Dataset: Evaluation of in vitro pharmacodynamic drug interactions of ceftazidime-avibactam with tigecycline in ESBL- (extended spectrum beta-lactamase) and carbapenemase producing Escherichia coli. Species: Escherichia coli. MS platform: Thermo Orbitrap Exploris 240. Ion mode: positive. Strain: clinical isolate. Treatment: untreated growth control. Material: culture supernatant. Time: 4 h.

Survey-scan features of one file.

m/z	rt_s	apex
281.151	905	6.2e5
304.161	906	5.4e6
187.108	907	1.7e6
315.700	907	6.8e5
276.155	908	6.5e6
174.135	908	3.4e6
72.081	908	3.9e6
363.187	908	6.5e5
325.160	910	9.5e5
391.182	910	7.6e5
555.288	911	7.7e5
349.172	911	5.2e5
488.571	912	7.3e5
290.146	912	6.0e5
147.113	913	2.4e6
194.649	913	1.5e6
732.853	913	6.2e5
90.055	916	1.8e6
473.344	916	1.5e6
732.352	916	9.0e5
488.905	916	5.3e5
146.129	917	2.1e6
166.086	918	5.1e6
262.151	920	9.9e5
494.246	921	7.9e5
489.339	921	7.3e5
499.754	921	6.5e5
70.065	922	3.0e6
517.334	922	2.2e6
103.123	922	1.9e6
528.775	922	5.3e5
383.240	924	1.9e6
90.055	924	1.7e6
132.065	924	1.1e6
436.714	924	9.8e5
234.145	926	3.3e6
555.264	928	8.1e5
703.018	929	7.2e5
832.391	929	5.0e5
703.686	930	5.4e5
462.256	931	2.0e6
123.084	932	8.6e5
558.275	932	5.1e5
208.652	932	5.2e5
215.648	933	1.5e6
416.298	933	1.2e6
381.224	933	1.1e6
703.352	933	7.4e5
273.048	934	8.5e5
527.281	936	5.2e5
547.290	937	9.0e5
557.285	938	5.8e5
293.135	938	5.5e5
250.122	940	5.1e5
704.849	940	5.0e5
118.086	941	4.0e6
70.065	941	3.5e6
90.055	941	1.8e6
131.118	941	1.0e6
582.299	942	4.0e6
618.807	942	6.5e5
186.136	943	3.9e6
410.273	944	6.4e5
775.575	944	4.9e5
120.081	945	1.5e6
84.081	945	5.1e5
201.645	945	1.1e6
402.282	946	2.3e6
458.727	947	4.9e5
187.641	951	1.0e6
518.780	952	4.9e5
526.298	955	4.6e6
263.653	955	9.9e5
166.086	956	5.0e6
396.258	957	6.8e5
271.661	957	5.4e5
179.128	958	4.0e6
375.273	958	1.4e6
191.116	958	5.8e5
381.224	959	2.3e6
246.181	959	1.5e6
461.308	960	6.8e5
225.144	960	5.3e5
166.086	964	4.8e6
70.065	966	3.4e6
147.113	966	1.9e6
201.645	970	3.1e6
118.086	970	3.7e6
284.171	970	2.1e6
413.214	973	6.4e5
118.086	975	3.7e6
461.308	975	1.4e6
674.838	975	8.7e5
369.126	977	6.1e5
675.340	978	6.0e5
309.172	979	7.9e5
320.692	979	4.9e5
388.292	981	1.5e6
132.065	982	1.0e6
438.271	982	1.1e6
